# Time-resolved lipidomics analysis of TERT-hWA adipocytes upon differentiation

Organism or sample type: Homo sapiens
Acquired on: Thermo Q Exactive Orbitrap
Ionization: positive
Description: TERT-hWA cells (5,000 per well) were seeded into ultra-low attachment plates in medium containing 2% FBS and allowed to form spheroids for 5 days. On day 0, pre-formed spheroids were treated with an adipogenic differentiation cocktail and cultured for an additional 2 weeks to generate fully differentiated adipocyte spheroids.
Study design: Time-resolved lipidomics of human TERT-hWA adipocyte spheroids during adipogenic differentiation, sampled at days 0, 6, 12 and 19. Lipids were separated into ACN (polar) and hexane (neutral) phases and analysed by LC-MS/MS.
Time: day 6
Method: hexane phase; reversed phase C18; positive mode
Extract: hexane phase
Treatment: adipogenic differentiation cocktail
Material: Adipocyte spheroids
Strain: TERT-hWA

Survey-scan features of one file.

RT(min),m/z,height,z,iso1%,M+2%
0.82,257.1364,1.0e5,-,-,-
0.82,272.9448,8.8e4,-,-,-
0.82,282.2077,8.6e4,-,-,-
0.82,300.7799,8.5e4,-,-,-
0.82,504.3383,7.8e4,-,-,-
0.82,259.1523,7.3e4,-,-,-
0.82,408.9199,6.2e4,-,-,-
0.82,336.2384,4.9e4,-,-,-
0.86,296.2071,2.5e5,-,-,-
0.86,278.2330,2.5e5,-,-,-
0.86,370.2439,2.3e5,-,-,-
0.86,280.2122,2.0e5,-,-,-
0.86,260.1860,1.9e5,-,-,-
0.86,288.2174,1.8e5,-,-,-
0.86,269.1366,1.7e5,-,-,-
0.86,356.1915,1.6e5,-,-,-
0.86,340.2501,1.5e5,-,-,-
0.86,253.2277,1.5e5,-,-,-
0.86,310.1863,1.4e5,-,-,-
0.86,348.1420,1.3e5,-,-,-
0.86,318.2277,1.1e5,-,-,-
0.86,312.1657,1.1e5,-,-,-
0.86,326.2536,1.1e5,-,-,-
0.86,295.1523,1.0e5,-,-,-
0.86,265.1409,9.1e4,-,-,-
0.86,312.2185,8.9e4,-,-,-
0.86,262.1652,8.3e4,-,-,-
0.86,260.1497,8.1e4,-,-,-
0.86,288.1809,8.0e4,-,-,-
0.86,338.2693,7.8e4,-,-,-
0.86,282.2280,7.5e4,-,-,-
0.86,276.2173,6.0e4,-,-,-
0.86,280.1755,5.0e4,-,-,-
0.86,340.9320,4.7e4,-,-,-
0.86,618.8317,3.8e4,-,-,-
0.91,300.1423,2.5e5,-,-,-
0.91,278.1602,2.2e5,-,-,-
0.91,302.1597,1.9e5,-,-,-
0.91,310.2228,1.8e5,-,-,-
0.91,294.1550,1.4e5,-,-,-
0.91,293.1964,1.3e5,-,-,-
0.91,350.2542,9.8e4,-,-,-
0.91,272.2223,8.6e4,-,-,-
0.91,295.2279,8.6e4,-,-,-
0.91,304.2122,7.7e4,-,-,-
0.91,278.1966,7.7e4,-,-,-
0.91,338.2535,7.1e4,-,-,-
0.91,258.2068,7.0e4,-,-,-
0.91,320.2435,6.6e4,-,-,-
0.91,297.1691,6.0e4,-,-,-
0.91,276.1809,5.0e4,-,-,-
0.95,330.1529,1.8e5,-,-,-
0.95,290.1965,9.2e4,-,-,-
0.95,294.2281,8.6e4,-,-,-
0.95,307.1881,6.3e4,-,-,-
0.95,292.1758,6.0e4,-,-,-
0.95,274.1651,5.0e4,-,-,-
0.95,374.2178,4.1e4,-,-,-
0.95,352.2490,3.5e4,-,-,-
1.00,294.2643,2.3e5,-,-,-
1.00,300.2537,2.1e5,-,-,-
1.00,376.0604,1.6e5,-,-,-
1.00,304.1764,1.4e5,-,-,-
1.00,558.4222,1.4e5,-,-,-
1.00,384.3113,1.4e5,-,-,-
1.00,330.2279,1.3e5,-,-,-
1.00,272.1859,1.2e5,-,-,-
1.00,299.1832,1.2e5,-,-,-
1.00,330.2641,1.1e5,-,-,-
1.00,311.1856,1.1e5,-,-,-
1.00,286.2017,1.1e5,-,-,-
1.00,302.1966,1.0e5,-,-,-
1.00,302.2329,1.0e5,-,-,-
1.00,340.2121,1.0e5,-,-,-
1.00,298.2380,9.5e4,-,-,-
1.00,332.2434,9.2e4,-,-,-
1.00,272.2587,9.1e4,-,-,-
1.00,284.2222,7.9e4,-,-,-
1.00,344.2434,6.9e4,-,-,-
1.00,270.2068,6.4e4,-,-,-
1.00,346.2590,6.2e4,-,-,-
1.00,320.2071,6.2e4,-,-,-
1.00,376.2334,5.7e4,-,-,-
1.00,277.1774,5.1e4,-,-,-
1.00,350.2177,4.9e4,-,-,-
1.00,342.2642,4.6e4,-,-,-
1.00,352.2851,3.4e4,-,-,-
1.00,393.2865,3.3e4,-,-,-
1.00,335.2210,2.7e4,-,-,-
1.00,361.2351,2.5e4,-,-,-
1.00,513.4202,2.3e4,-,-,-
1.04,266.2330,2.4e5,-,-,-
1.04,290.2845,1.4e5,-,-,-
1.04,256.1909,9.6e4,-,-,-
1.04,332.2798,9.3e4,-,-,-
1.04,346.2229,8.7e4,-,-,-
1.04,314.7797,7.2e4,-,-,-
1.04,288.2536,5.7e4,-,-,-
1.04,304.3001,5.6e4,-,-,-
1.04,332.2069,5.0e4,-,-,-
1.04,356.3890,4.5e4,-,-,-
1.04,255.1958,4.3e4,-,-,-
1.04,266.1390,4.2e4,-,-,-
1.04,360.2384,4.0e4,-,-,-
1.04,332.3315,3.3e4,-,-,-
1.04,368.7185,3.3e4,-,-,-
1.04,351.3302,2.4e4,-,-,-
1.09,301.1644,1.1e5,-,-,-
1.09,324.7353,9.5e4,-,-,-
1.09,382.6940,7.0e4,-,-,-
1.09,308.7628,6.6e4,-,-,-
1.09,340.7936,6.5e4,-,-,-
1.09,250.8042,5.8e4,-,-,-
1.09,326.7323,5.3e4,-,-,-
1.09,398.7525,4.8e4,-,-,-
1.09,310.7597,4.4e4,-,-,-
1.09,380.6971,4.3e4,-,-,-
1.09,306.7658,4.2e4,-,-,-
1.09,426.6776,3.8e4,-,-,-
1.09,442.6503,3.8e4,-,-,-
1.09,424.6803,3.8e4,-,-,-
1.09,264.7796,3.6e4,-,-,-
1.09,402.7642,2.6e4,-,-,-
1.09,737.8447,2.5e4,-,-,-
1.09,500.6091,2.5e4,-,-,-
1.09,558.5675,2.5e4,-,-,-
1.09,454.7145,2.4e4,-,-,-
1.09,747.7559,2.4e4,-,-,-
1.14,256.8211,6.6e4,-,-,-
1.14,384.6912,5.6e4,-,-,-
1.14,322.7382,5.4e4,-,-,-
1.14,266.7766,5.0e4,-,-,-
1.14,440.6531,4.1e4,-,-,-
1.14,408.7083,3.7e4,-,-,-
1.14,366.7215,3.6e4,-,-,-
1.14,342.7903,2.8e4,-,-,-
1.14,426.7809,2.7e4,-,-,-
1.14,386.6885,2.5e4,-,-,-
1.14,444.6475,2.3e4,-,-,-
1.18,280.8381,1.0e5,3,68,-
1.18,376.2699,9.5e4,-,-,-
1.18,274.2016,9.1e4,-,-,-
1.18,338.7967,6.6e4,-,-,-
1.18,456.7113,4.1e4,-,-,-
1.18,368.8222,3.1e4,-,-,-
1.18,498.6120,2.5e4,-,-,-
1.18,268.7735,2.1e4,-,-,-
1.18,464.6701,1.9e4,-,-,-
1.18,542.5949,1.9e4,-,-,-
1.22,342.2279,2.1e5,-,-,-
1.22,328.1335,1.8e5,-,-,-
1.22,351.2493,1.6e5,-,-,-
1.22,370.2593,1.5e5,-,-,-
1.22,314.2327,1.2e5,-,-,-
1.22,269.1750,1.1e5,-,-,-
1.22,400.2700,8.9e4,2,29,-
1.22,307.2482,7.3e4,-,-,-
1.22,279.1958,6.8e4,-,-,-
1.22,372.7385,2.8e4,-,-,-
1.22,732.5480,2.5e4,-,-,-
1.22,401.2736,2.2e4,-,-,-
1.22,422.6835,1.8e4,-,-,-
1.27,316.2486,8.8e4,-,-,-
1.27,324.2748,8.5e4,-,-,-
1.27,315.1361,6.6e4,-,-,-
1.27,396.7556,3.3e4,-,-,-
1.27,285.1851,3.2e4,-,-,-
1.27,292.7909,3.1e4,-,-,-
1.27,348.7525,2.7e4,-,-,-
1.27,466.6671,2.6e4,-,-,-
1.27,458.7088,2.6e4,-,-,-
1.31,300.2173,2.5e5,1,15,-
1.31,306.2642,1.7e5,-,-,-
1.31,283.1907,1.5e5,-,-,-
1.31,328.2486,1.4e5,-,-,-
1.31,325.2012,9.1e4,-,-,-
1.31,384.2961,7.6e4,-,-,-
1.31,251.1282,7.3e4,-,-,-
1.31,279.1019,6.2e4,-,-,-
1.31,402.2856,5.9e4,-,-,-
1.31,414.2855,4.8e4,-,-,-
1.31,430.6975,2.3e4,-,-,-
1.31,404.2650,2.3e4,-,-,-
1.31,432.6948,2.1e4,-,-,-
1.31,257.1000,1.9e4,-,-,-
1.35,382.3168,2.1e5,-,-,-
1.35,368.2800,1.9e5,-,-,-
1.35,253.1801,1.9e5,-,-,-
1.35,316.2123,1.2e5,-,-,-
1.35,282.8351,7.2e4,-,-,-
1.35,299.1758,6.3e4,-,-,-
1.35,265.1804,4.6e4,-,-,-
1.35,368.2435,4.2e4,-,-,-
1.35,323.1896,3.8e4,-,-,-
1.35,374.2544,3.1e4,-,-,-
1.35,328.0818,2.9e4,-,-,-
1.35,334.2953,2.2e4,-,-,-
1.35,370.7415,1.5e4,-,-,-
1.40,370.2019,1.6e5,1,22,-
1.40,334.2228,1.2e5,-,-,-
1.40,362.2542,6.6e4,-,-,-
1.40,273.8615,5.4e4,-,-,-
1.40,287.2005,3.6e4,-,-,-
1.40,406.7113,2.6e4,-,-,-
1.40,422.7697,2.4e4,-,-,-
1.40,587.3670,2.1e4,-,-,-
1.44,325.1439,1.5e5,-,-,-
1.44,284.8702,8.3e4,-,-,-
1.44,290.7937,4.5e4,-,-,-
1.44,302.1542,4.0e4,-,-,-
1.44,267.9178,2.9e4,-,-,-
1.44,350.7497,2.8e4,-,-,-
1.44,292.1504,2.6e4,-,-,-
1.44,310.2380,2.4e4,-,-,-
1.44,326.8232,2.3e4,-,-,-
1.44,370.2958,2.3e4,-,-,-
1.44,416.3014,2.0e4,-,-,-
1.44,346.2956,1.9e4,-,-,-
1.44,420.2601,1.6e4,-,-,-
1.44,513.3230,1.4e4,-,-,-
1.49,378.3009,1.6e5,-,-,-
1.49,350.2693,1.6e5,-,-,-
1.49,266.2120,1.5e5,-,-,-
1.49,343.1545,1.1e5,-,-,-
1.49,360.1807,1.0e5,-,-,-
1.49,308.2225,9.9e4,-,-,-
1.49,364.2850,9.6e4,-,-,-
1.49,386.2909,6.1e4,-,-,-
1.49,336.2538,5.2e4,-,-,-
1.49,337.2367,4.3e4,-,-,-
1.49,284.8498,3.5e4,-,-,-
1.49,293.2108,3.2e4,-,-,-
1.49,334.2592,2.4e4,-,-,-
1.49,306.2281,2.0e4,-,-,-
1.49,360.2748,2.0e4,-,-,-
1.49,352.7845,1.8e4,-,-,-
1.49,281.8430,1.6e4,-,-,-
1.49,283.8402,1.6e4,-,-,-
1.49,280.1912,1.5e4,-,-,-
1.53,337.2012,1.6e5,-,-,-
1.53,354.2279,1.5e5,-,-,-
1.53,366.2644,7.3e4,-,-,-
1.53,338.2328,6.1e4,-,-,-
1.53,290.2846,6.1e4,-,-,-
1.53,327.2167,3.3e4,-,-,-
1.53,398.2542,2.9e4,-,-,-
1.53,275.8586,2.0e4,-,-,-
1.53,390.3224,1.8e4,-,-,-
1.53,374.7662,1.8e4,-,-,-
1.58,378.3218,8.9e4,-,-,-
1.58,289.1776,7.4e4,-,-,-
1.58,358.2955,5.3e4,-,-,-
1.58,340.2850,4.3e4,-,-,-
1.58,310.2745,4.1e4,-,-,-
1.58,293.1752,3.4e4,-,-,-
1.58,313.2852,2.6e4,-,-,-
1.58,326.2691,2.4e4,-,-,-
1.58,428.3015,2.3e4,-,-,-
1.58,307.1905,2.2e4,-,-,-
1.58,368.3163,2.1e4,-,-,-
1.58,348.1403,2.0e4,-,-,-
1.58,342.8289,1.8e4,-,-,-
1.58,449.2949,1.5e4,-,-,-
1.62,335.1257,2.4e5,1,22,-
1.62,251.2006,7.6e4,-,-,-
1.62,462.1474,2.1e4,-,-,-
1.62,354.3006,2.1e4,-,-,-
1.62,565.3542,1.8e4,-,-,-
1.67,372.2750,6.1e4,-,-,-
1.67,551.3963,4.3e4,2,57,-
1.67,261.2217,1.8e4,-,-,-
1.71,529.3832,8.0e4,2,58,-
1.71,314.3057,4.8e4,-,-,-
1.71,286.2743,3.6e4,-,-,-
1.71,356.9477,1.5e4,-,-,-
1.75,485.3569,1.8e5,2,47,-
1.75,507.3701,1.4e5,2,58,-
1.75,269.2112,9.4e4,-,-,-
1.75,262.8882,8.4e4,-,-,-
1.75,426.3072,3.7e4,-,-,-
1.75,334.2744,3.1e4,-,-,-
1.75,318.1663,2.9e4,-,-,-
1.75,251.7337,1.8e4,-,-,-
1.75,315.2727,1.7e4,-,-,-
1.75,470.3333,1.4e4,-,-,-
1.80,463.3435,2.2e5,2,52,-
1.80,492.3176,1.5e5,-,-,-
1.80,368.2928,1.2e5,-,-,-
1.80,340.2612,7.1e4,-,-,-
1.80,464.2864,7.0e4,-,-,-
1.80,324.2015,4.6e4,-,-,-
1.80,289.2165,4.3e4,-,-,-
1.80,268.8648,3.5e4,-,-,-
1.80,746.5271,3.2e4,-,-,-
1.80,430.3171,2.9e4,-,-,-
1.80,332.2589,2.6e4,-,-,-
1.80,294.1703,2.3e4,-,-,-
1.80,358.7810,1.8e4,-,-,-
1.80,454.3281,1.7e4,-,-,-
1.85,317.1154,2.1e5,-,-,-
1.85,352.2486,1.2e5,-,-,-
1.85,864.6265,1.1e5,1,48,-
1.85,342.1680,1.1e5,-,-,-
1.85,265.1439,9.8e4,-,-,-
1.85,310.2018,7.1e4,-,-,-
1.85,380.2801,5.9e4,-,-,-
1.85,908.6523,5.2e4,1,53,-
1.85,354.2645,3.6e4,-,-,-
1.85,336.8518,3.5e4,-,-,-
1.85,374.3269,3.2e4,-,-,-
1.85,406.7847,3.1e4,-,-,-
1.85,309.2834,2.7e4,-,-,-
1.85,311.2213,2.6e4,-,-,-
1.85,344.7930,2.5e4,-,-,-
1.85,365.8158,2.2e4,-,-,-
1.85,257.2115,2.2e4,-,-,-
1.85,532.3855,2.2e4,-,-,-
1.85,378.9299,2.0e4,-,-,-
1.85,382.8375,2.0e4,-,-,-
1.85,285.2428,1.8e4,-,-,-
1.85,273.2216,1.8e4,-,-,-
1.89,444.3094,2.2e5,-,-,-
1.89,820.6004,2.0e5,1,41,-
1.89,383.2046,1.0e5,-,-,-
1.89,318.2432,9.1e4,-,-,-
1.89,281.1732,7.7e4,-,-,-
1.89,658.4747,7.4e4,1,45,-
1.89,276.2174,7.1e4,-,-,-
1.89,397.3041,5.9e4,-,-,-
1.89,702.5007,4.7e4,1,41,-
1.89,339.2532,3.8e4,-,-,-
1.89,302.2694,3.6e4,-,-,-
1.89,290.1349,3.1e4,-,-,-
1.89,354.8219,2.6e4,-,-,-
1.89,396.3329,2.6e4,-,-,-
1.89,491.3749,2.5e4,-,-,-
1.89,481.3571,2.4e4,-,-,-
1.89,292.2122,2.2e4,-,-,-
1.89,440.3595,2.0e4,-,-,-
1.89,270.8618,1.9e4,-,-,-
1.89,274.8083,1.8e4,-,-,-
1.93,273.1852,1.4e5,-,-,-
1.93,336.1957,6.3e4,-,-,-
1.93,488.3590,4.0e4,-,-,-
1.93,285.9641,2.4e4,-,-,-
1.93,328.8202,2.2e4,-,-,-
1.98,386.2906,1.6e5,-,-,-
1.98,570.4223,1.4e5,1,30,-
1.98,614.4483,1.1e5,1,36,-
1.98,338.3057,5.7e4,-,-,-
1.98,275.2374,5.6e4,-,-,-
1.98,400.3065,5.5e4,-,-,-
1.98,444.3324,4.0e4,-,-,-
1.98,350.2541,1.6e4,-,-,-
2.03,526.3959,2.1e5,1,28,-
2.03,277.2164,6.9e4,-,-,-
2.03,372.3111,4.4e4,-,-,-
2.03,766.5316,4.2e4,-,-,-
2.03,344.2799,3.4e4,-,-,-
2.07,722.5057,8.0e4,1,37,-
2.07,310.2379,3.7e4,-,-,-
2.07,338.2691,2.1e4,-,-,-
2.07,672.5264,2.0e4,-,-,-
2.07,368.2646,1.5e4,-,-,-
2.12,482.3695,2.5e5,1,24,-
2.12,322.2954,1.4e5,1,19,-
2.12,291.1955,6.2e4,-,-,-
2.12,284.2222,6.1e4,-,-,-
2.12,284.8377,3.4e4,-,-,-
2.12,360.2383,1.7e4,-,-,-
2.16,344.2356,1.9e5,-,-,-
2.16,390.2853,1.7e5,-,-,-
2.16,678.4794,1.5e5,1,41,-
2.16,299.1773,1.3e5,-,-,-
2.16,264.2536,1.2e5,-,-,-
2.16,374.2900,8.7e4,-,-,-
2.16,362.2539,8.7e4,-,-,-
2.16,253.2162,5.1e4,-,-,-
2.16,466.3746,5.0e4,-,-,-
2.16,367.2095,4.2e4,-,-,-
2.16,406.1388,3.7e4,-,-,-
2.16,298.2743,3.2e4,-,-,-
2.16,342.7956,1.9e4,-,-,-
2.16,543.3410,1.9e4,-,-,-
2.20,434.1702,2.1e5,1,29,18
2.20,368.2798,2.1e5,1,24,-
2.20,261.2426,1.7e5,1,16,-
2.20,374.2693,1.7e5,-,-,-
2.20,329.2111,1.5e5,-,-,-
2.20,340.2485,1.5e5,-,-,-
2.20,389.1121,1.1e5,1,31,-
2.20,278.2692,8.6e4,-,-,-
2.20,338.2326,4.8e4,-,-,-
2.20,411.0942,3.7e4,-,-,-
2.20,388.2693,3.4e4,-,-,-
2.20,356.2431,3.0e4,-,-,-
2.20,367.2480,2.9e4,-,-,-
2.20,516.3541,2.6e4,-,-,-
2.20,283.2254,2.5e4,-,-,-
2.20,283.1489,2.2e4,-,-,-
